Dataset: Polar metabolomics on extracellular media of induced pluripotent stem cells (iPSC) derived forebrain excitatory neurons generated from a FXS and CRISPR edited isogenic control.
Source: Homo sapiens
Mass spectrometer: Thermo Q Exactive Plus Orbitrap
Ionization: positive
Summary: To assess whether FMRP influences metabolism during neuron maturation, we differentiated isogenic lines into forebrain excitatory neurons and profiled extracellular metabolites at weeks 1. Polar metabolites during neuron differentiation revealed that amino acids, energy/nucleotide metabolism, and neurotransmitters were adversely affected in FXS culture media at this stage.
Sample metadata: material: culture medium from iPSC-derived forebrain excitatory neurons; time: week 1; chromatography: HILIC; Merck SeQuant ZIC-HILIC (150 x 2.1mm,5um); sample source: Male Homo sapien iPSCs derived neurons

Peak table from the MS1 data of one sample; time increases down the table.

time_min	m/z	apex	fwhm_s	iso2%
7.19	144.927	1.3e5	7	-
7.19	195.088	1.1e5	17	-
7.19	143.118	7.0e4	9	-
7.19	173.129	6.6e4	20	-
7.19	259.190	5.6e4	42	-
7.19	166.065	5.4e4	16	-
7.19	124.076	5.1e4	45	-
7.19	201.160	4.8e4	19	-
7.19	393.297	4.1e4	16	-
7.21	163.110	3.7e5	13	-
7.21	102.092	3.4e5	17	-
7.21	103.039	1.7e5	13	-
7.21	118.091	1.4e5	14	-
7.21	315.048	6.8e4	17	-
7.21	212.033	6.5e4	9	-
7.21	157.028	6.4e4	12	-
7.21	82.014	5.7e4	23	-
7.21	316.046	5.6e4	19	-
7.21	173.092	5.2e4	17	-
7.21	179.118	4.9e4	26	-
7.21	416.373	4.4e4	26	-
7.21	166.123	4.1e4	38	-
7.21	269.211	3.7e4	30	-
7.23	200.068	9.4e4	14	-
7.23	133.076	9.0e4	25	-
7.23	163.098	8.6e4	19	-
7.23	122.007	8.5e4	10	-
7.23	224.113	8.4e4	22	-
7.23	134.071	8.2e4	30	-
7.23	208.133	7.8e4	30	-
7.23	150.091	7.8e4	14	-
7.23	186.944	6.7e4	12	-
7.23	89.108	6.5e4	20	-
7.23	132.089	5.2e4	40	-
7.23	144.113	5.0e4	19	-
7.23	164.070	4.7e4	23	-
7.23	149.096	4.7e4	56	-
7.23	136.950	4.6e4	6	-
7.23	112.112	4.6e4	25	-
7.23	168.102	4.1e4	45	-
7.23	112.059	3.6e4	14	-
7.26	218.102	3.2e5	45	-
7.26	141.051	1.1e5	25	-
7.26	146.118	1.0e5	20	-
7.26	169.076	8.6e4	22	-
7.26	146.165	7.5e4	19	-
7.26	105.074	6.1e4	65	-
7.26	166.134	5.9e4	74	-
7.26	160.133	5.1e4	17	-
7.26	202.922	5.1e4	9	-
7.26	353.207	4.8e4	33	-
7.28	97.992	2.7e5	36	-
7.28	162.133	1.5e5	10	-
7.28	188.035	1.1e5	10	-
7.28	168.113	6.0e4	22	-
7.28	131.082	4.8e4	42	-
7.28	174.112	4.1e4	23	-
7.31	111.092	3.1e5	43	-
7.31	113.071	2.7e5	149	-
7.31	118.082	1.3e5	36	-
7.31	118.076	1.3e5	13	-
7.31	137.082	9.6e4	19	-
7.31	121.076	8.1e4	91	-
7.31	122.060	5.1e4	20	-
7.31	180.138	4.7e4	29	-
7.31	326.090	4.1e4	12	-
7.31	133.101	3.9e4	35	-
7.31	157.076	3.8e4	12	-
7.33	85.077	1.1e5	88	-
7.33	149.027	1.0e5	14	-
7.33	147.022	8.4e4	12	-
7.33	428.275	7.6e4	22	-
7.38	199.083	1.8e5	12	-
7.38	284.197	6.9e4	23	-
7.38	159.077	2.8e4	12	-
7.40	255.101	4.0e5	13	-
7.40	116.107	1.8e5	26	-
7.40	400.244	8.8e4	82	-
7.40	234.185	7.5e4	45	-
7.40	292.035	7.1e4	17	-
7.40	174.957	3.7e4	13	-
7.40	233.872	3.4e4	16	-
7.40	192.102	3.1e4	14	-
7.40	143.004	2.8e4	17	-
7.43	210.113	7.5e4	89	-
7.43	214.943	5.3e4	14	-
7.43	171.138	3.2e4	6	-
7.45	156.984	2.4e5	9	-
7.45	118.083	1.6e5	12	-
7.45	161.096	9.7e4	58	-
7.45	155.118	9.5e4	29	-
7.45	172.060	6.4e4	27	-
7.45	137.059	4.1e4	29	-
7.45	399.034	3.8e4	6	-
7.45	236.128	3.6e4	20	-
7.45	187.144	3.6e4	27	-
7.48	124.087	3.0e5	66	-
7.48	181.061	3.0e5	12	-
7.48	319.093	2.1e5	10	-
7.48	169.074	1.3e5	10	-
7.48	316.100	1.3e5	13	-
7.48	182.033	8.6e4	25	-
7.48	338.082	8.0e4	7	-
7.48	82.945	7.7e4	25	-
7.48	341.075	7.4e4	12	-
7.48	109.101	4.5e4	46	-
7.48	198.965	4.1e4	22	-
7.48	164.082	4.0e4	23	-
7.48	254.175	3.9e4	30	-
7.48	175.913	3.8e4	16	-
7.48	184.145	3.5e4	7	-
7.48	275.091	3.5e4	12	-
7.50	240.086	6.9e4	19	-
7.50	137.046	6.1e4	25	-
7.50	115.958	4.6e4	19	-
7.50	166.061	4.0e4	10	-
7.50	152.057	4.0e4	20	-
7.52	120.066	2.9e5	9	-
7.52	80.948	1.8e5	27	-
7.52	260.124	8.7e4	13	-
7.52	402.148	6.9e4	9	-
7.52	141.006	6.6e4	26	-
7.52	308.134	5.8e4	30	-
7.52	150.091	5.0e4	23	-
7.52	173.916	4.5e4	20	-
7.52	116.090	4.1e4	22	-
7.52	108.081	3.1e4	13	-
7.52	73.529	3.1e4	6	-
7.52	234.149	3.0e4	10	-
7.55	248.113	2.5e5	13	-
7.55	230.102	1.2e5	12	-
7.55	258.097	1.1e5	13	-
7.55	717.060	4.9e4	12	-
7.55	336.053	4.5e4	9	-
7.55	153.066	4.2e4	33	-
7.55	342.118	3.7e4	10	-
7.55	192.087	3.5e4	14	-
7.55	97.029	3.1e4	7	-
7.55	200.962	3.1e4	16	-
7.57	74.061	1.9e5	33	-
7.57	118.091	1.3e5	32	-
7.57	180.087	1.1e5	17	-
7.57	338.050	8.0e4	12	-
7.57	444.056	6.0e4	12	-
7.57	200.165	4.9e4	25	-
7.57	342.044	3.6e4	9	-
7.57	217.894	3.2e4	9	-
7.57	215.103	2.8e4	14	-
7.60	713.067	8.2e4	13	-
7.60	240.142	7.4e4	45	-
7.60	340.047	6.2e4	13	-
7.60	294.132	5.3e4	10	-
7.60	501.054	4.9e4	10	-
7.60	194.010	4.6e4	12	-
7.60	231.875	4.4e4	17	-
7.62	156.984	3.3e5	13	-
7.62	198.011	2.3e5	22	-
7.62	232.118	2.0e5	61	-
7.62	212.104	1.6e5	29	-
7.62	158.981	1.1e5	20	-
7.62	129.055	9.5e4	16	-
7.62	200.007	9.1e4	23	-
7.62	147.065	8.0e4	7	-
7.62	446.054	7.1e4	16	-
7.62	499.057	7.0e4	13	-
7.62	715.063	6.3e4	13	-
7.62	179.041	5.2e4	10	-
7.62	174.995	4.6e4	20	-
7.62	167.082	4.5e4	26	-
7.62	362.155	4.4e4	12	-
7.62	497.059	4.3e4	12	-
7.62	83.050	3.9e4	9	-
7.62	283.165	3.6e4	23	-
7.62	193.122	3.5e4	22	-
7.62	145.050	3.3e4	10	-
7.62	83.086	3.2e4	13	-
7.62	212.194	3.0e4	10	-
7.62	144.081	2.9e4	14	-
7.64	123.040	2.8e5	6	-
7.64	158.154	2.1e5	59	-
7.64	212.084	1.6e5	16	-
7.64	165.076	1.2e5	9	-
7.64	183.086	1.1e5	10	-
7.64	212.109	8.6e4	26	-
7.64	216.087	8.0e4	10	-
7.64	711.069	7.2e4	12	-
7.64	241.102	6.3e4	22	-
7.64	152.107	5.5e4	51	-
7.64	285.047	5.3e4	7	-
7.64	106.053	5.1e4	26	-
7.64	163.133	5.0e4	20	-
7.64	212.078	4.2e4	12	-
7.64	241.032	4.0e4	9	-
7.64	194.137	3.9e4	10	-
7.64	167.154	3.8e4	17	-
7.67	246.097	2.4e5	13	-
7.67	120.056	2.0e5	16	-
7.67	220.133	1.2e5	62	-
7.67	196.097	1.0e5	25	-
7.67	150.077	8.0e4	52	-
7.67	137.082	7.8e4	63	-
7.67	313.176	7.4e4	62	-
7.67	188.092	6.3e4	25	-
7.67	169.076	5.1e4	13	-
7.67	206.067	3.4e4	23	-
7.67	236.164	3.3e4	19	-
7.69	144.066	4.0e5	81	-
7.69	234.097	3.3e5	12	-
7.69	144.102	2.2e5	81	-
7.69	284.133	9.2e4	16	-
7.69	383.217	8.2e4	69	-
7.69	212.128	7.0e4	46	-
7.69	184.030	4.9e4	22	-
7.69	150.128	4.7e4	23	-
7.69	159.092	3.9e4	19	-
7.69	127.039	3.8e4	6	-
7.69	136.112	2.8e4	13	-
7.69	154.061	2.5e4	12	-
7.72	347.094	2.2e5	12	-
7.72	148.087	6.3e4	51	-
7.72	115.050	5.9e4	43	-
7.72	133.097	5.1e4	59	-
7.72	201.160	4.0e4	17	-
7.72	177.139	3.5e4	12	-
7.72	225.124	3.2e4	16	-
7.72	116.063	3.1e4	10	-
7.74	326.082	2.9e5	13	-
7.74	101.108	2.3e5	66	-
7.74	137.065	1.1e5	46	-
7.74	284.197	7.5e4	10	-
7.74	116.067	7.3e4	10	-
7.74	405.199	6.5e4	7	-
7.74	445.128	5.5e4	9	-
7.74	179.093	4.8e4	39	-
7.74	174.112	4.5e4	10	-
7.74	226.107	4.2e4	22	-
7.77	120.056	1.8e5	7	-
7.77	112.051	1.0e5	33	-
7.77	183.160	6.4e4	24	-
7.77	428.275	6.0e4	12	-
7.77	100.040	5.8e4	13	-
7.77	91.095	5.7e4	52	-
7.77	150.027	3.2e4	7	-
7.79	515.188	1.5e5	9	-
7.79	320.074	1.5e5	12	-
7.79	145.097	1.3e5	87	-
7.79	369.076	4.3e4	7	-
7.81	120.060	3.7e5	13	-
7.81	198.043	1.4e5	14	-
7.81	424.115	1.2e5	19	-
7.81	239.149	5.3e4	17	-
7.81	198.124	4.5e4	9	-
7.81	439.123	4.0e4	6	-
7.84	127.087	3.7e5	61	-
7.84	299.052	2.4e5	22	-
7.84	148.097	1.5e5	88	-
7.84	318.097	8.0e4	13	-
7.84	75.057	6.3e4	9	-
7.84	335.157	5.1e4	20	-
7.84	183.149	5.1e4	36	-
7.84	156.102	5.1e4	55	-
7.84	277.070	4.5e4	7	-
7.84	174.087	3.8e4	10	-
7.86	217.062	4.6e5	12	-
7.86	195.080	3.0e5	10	-
7.86	102.052	1.5e5	12	-
7.86	206.025	1.3e5	45	-
7.86	85.029	9.1e4	25	-
7.86	226.118	7.6e4	23	-
7.86	288.192	7.1e4	20	-
7.86	314.138	7.1e4	6	-
7.86	358.197	6.9e4	10	-
7.86	330.096	6.8e4	14	-
7.86	141.983	6.1e4	10	-
7.86	220.061	6.0e4	13	-
7.86	438.079	5.8e4	9	-
7.86	197.129	4.9e4	13	-
7.86	418.111	3.8e4	14	-
7.89	124.079	3.2e5	11	-
7.89	380.151	3.0e5	16	-
7.89	172.116	2.5e5	97	-
7.89	396.129	2.3e5	14	-
7.89	391.101	1.9e5	13	-
7.89	251.054	1.7e5	36	-
7.89	213.094	1.4e5	42	-
7.89	261.121	1.3e5	20	-
7.89	217.067	9.5e4	17	-
7.89	88.113	8.8e4	165	-
7.89	216.007	8.0e4	14	-
7.89	537.156	8.0e4	11	-
7.89	366.109	7.5e4	27	-
7.89	245.056	7.1e4	24	-
7.89	155.082	7.0e4	56	-
7.89	239.049	5.4e4	13	-
7.89	307.026	4.8e4	13	-
7.89	172.169	4.2e4	45	-
7.91	156.042	3.5e5	33	-
7.91	98.060	3.5e5	17	-
7.91	202.107	3.1e5	16	-
7.91	375.117	3.0e5	16	-
7.91	216.066	2.8e5	32	-
7.91	222.116	2.6e5	20	-
7.91	161.092	2.3e5	14	-
7.91	228.086	2.2e5	22	-
7.91	129.102	2.1e5	117	-
7.91	142.048	2.0e5	13	-
7.91	143.082	1.9e5	42	-
7.91	214.012	1.9e5	11	-
7.91	470.143	1.6e5	9	-
7.91	176.092	1.6e5	10	-
7.91	414.101	1.5e5	11	-
7.91	283.075	1.5e5	20	-
7.91	173.041	1.4e5	16	-
7.91	279.170	1.4e5	17	-
7.91	180.062	1.3e5	24	-
7.91	77.071	1.3e5	11	-
7.91	235.180	1.2e5	24	-
7.91	274.071	1.2e5	19	-
7.91	365.207	1.2e5	82	-
7.91	233.044	1.1e5	17	-
7.91	257.147	1.1e5	97	-
7.91	223.075	1.1e5	13	-
7.91	236.081	1.0e5	27	-
7.91	295.043	9.6e4	10	-
7.91	144.993	9.2e4	39	-
7.91	353.122	8.8e4	14	-
7.91	103.052	8.8e4	10	-
7.91	458.065	8.8e4	13	-
7.91	472.178	8.5e4	7	-
7.91	128.107	8.5e4	20	-
7.91	190.071	8.3e4	35	-
7.91	169.097	7.5e4	46	-
7.91	241.102	6.6e4	10	-
7.91	138.055	6.5e4	35	-
7.91	228.123	5.7e4	40	-
7.91	210.076	5.6e4	17	-
7.91	502.276	5.3e4	6	-
7.91	134.118	4.6e4	27	-
7.93	121.063	4.6e5	13	-
7.93	230.045	4.1e5	17	-
7.93	214.067	3.9e5	16	-
7.93	193.095	2.3e5	26	-
7.93	251.017	2.0e5	11	-
7.93	316.100	1.7e5	14	-
7.93	206.991	1.5e5	9	-
7.93	139.988	1.5e5	16	-
7.93	436.083	1.4e5	13	-
7.93	106.069	1.4e5	9	-
7.93	198.080	1.3e5	76	-
7.93	189.018	1.3e5	9	-
7.93	75.058	1.3e5	6	-
7.93	196.039	1.2e5	24	-
7.93	244.098	1.1e5	37	-
7.93	99.092	8.7e4	74	-
7.93	418.098	6.9e4	16	-
7.93	196.080	6.4e4	13	-
7.93	187.108	5.2e4	45	-
7.93	434.075	4.9e4	13	-
7.93	277.139	4.7e4	9	-
7.93	279.093	4.7e4	51	-
7.93	209.128	4.4e4	17	-
7.96	120.062	4.4e5	14	-
7.96	319.093	2.7e5	11	-
7.96	317.025	1.0e5	14	-
7.96	76.040	9.3e4	13	-
7.96	600.283	8.7e4	24	-
7.96	253.012	8.3e4	7	-
7.96	89.108	7.1e4	85	-
7.96	314.084	6.4e4	9	-
7.96	234.185	5.4e4	12	-
7.96	140.107	4.3e4	40	-
7.98	305.069	1.7e5	20	-
7.98	111.044	1.0e5	35	-
7.98	440.093	1.0e5	20	-
7.98	137.071	7.0e4	72	-
7.98	171.109	5.0e4	6	-
7.98	244.079	4.6e4	14	-
8.01	287.028	9.5e4	16	-
8.01	343.153	7.7e4	9	-
8.01	129.139	6.4e4	17	-
8.03	204.066	1.8e5	33	-
8.03	252.049	1.5e5	35	-
8.03	110.067	8.3e4	7	-
8.03	275.103	8.1e4	30	-
8.03	392.151	8.0e4	10	-
8.03	167.089	7.5e4	46	-
8.03	83.050	6.6e4	14	-
8.03	197.129	5.8e4	10	-
8.03	296.066	5.8e4	10	-
8.03	217.170	4.8e4	13	-
8.03	163.133	4.5e4	20	-
8.05	120.081	4.1e5	35	-
8.05	156.070	2.9e5	10	-
8.05	156.067	1.2e5	43	-
8.05	141.102	1.0e5	98	-
8.05	151.087	9.8e4	77	-
8.05	124.041	9.0e4	33	-
8.05	158.084	8.8e4	59	-
8.05	414.133	8.7e4	9	-
8.05	154.049	7.5e4	26	-
